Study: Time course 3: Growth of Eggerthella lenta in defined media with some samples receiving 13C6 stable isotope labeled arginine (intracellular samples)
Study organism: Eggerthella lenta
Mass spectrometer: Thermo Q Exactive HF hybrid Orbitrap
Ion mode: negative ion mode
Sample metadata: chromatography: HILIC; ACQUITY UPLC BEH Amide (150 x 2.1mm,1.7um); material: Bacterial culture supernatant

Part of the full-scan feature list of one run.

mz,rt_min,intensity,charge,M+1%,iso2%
146.908,1.82,1.6e4,-,-,-
124.955,1.85,2.6e4,-,-,-
236.075,1.85,1.9e4,-,-,-
190.938,1.85,1.8e4,-,-,-
118.051,1.86,1.9e5,-,-,-
116.072,1.86,1.4e5,-,-,-
144.943,1.86,1.1e5,-,-,-
118.927,1.86,2.3e4,-,-,-
188.895,1.86,1.8e4,-,-,-
247.979,1.87,7.3e4,-,-,-
119.050,1.87,6.3e4,-,-,-
291.918,1.87,5.8e4,-,-,-
233.043,1.87,5.1e4,-,-,-
317.948,1.87,4.9e4,-,-,-
231.994,1.87,3.0e4,-,-,-
281.971,1.87,2.4e4,-,-,-
173.020,1.87,2.4e4,-,-,-
249.017,1.87,2.4e4,-,-,-
231.945,1.87,2.0e4,-,-,-
319.945,1.87,1.7e4,-,-,-
266.981,1.87,1.7e4,-,-,-
262.986,1.87,1.6e4,-,-,-
205.923,1.87,1.6e4,-,-,-
264.981,1.88,1.4e5,-,-,-
289.921,1.88,9.5e4,-,-,-
344.967,1.88,3.8e4,-,-,-
250.034,1.88,3.8e4,-,-,-
290.929,1.88,1.7e4,-,-,-
72.993,1.88,1.7e4,-,-,-
257.984,1.88,1.5e4,-,-,-
231.921,1.88,1.5e4,-,-,-
147.045,1.89,1.5e5,1,11,-
305.984,1.90,6.7e4,-,-,-
216.981,1.90,3.7e4,-,-,-
199.978,1.90,3.5e4,-,-,-
254.952,1.90,3.4e4,-,-,-
207.012,1.90,2.1e4,-,-,-
309.979,1.90,2.0e4,-,-,-
241.921,1.90,1.7e4,-,-,-
327.976,1.90,1.6e4,-,-,-
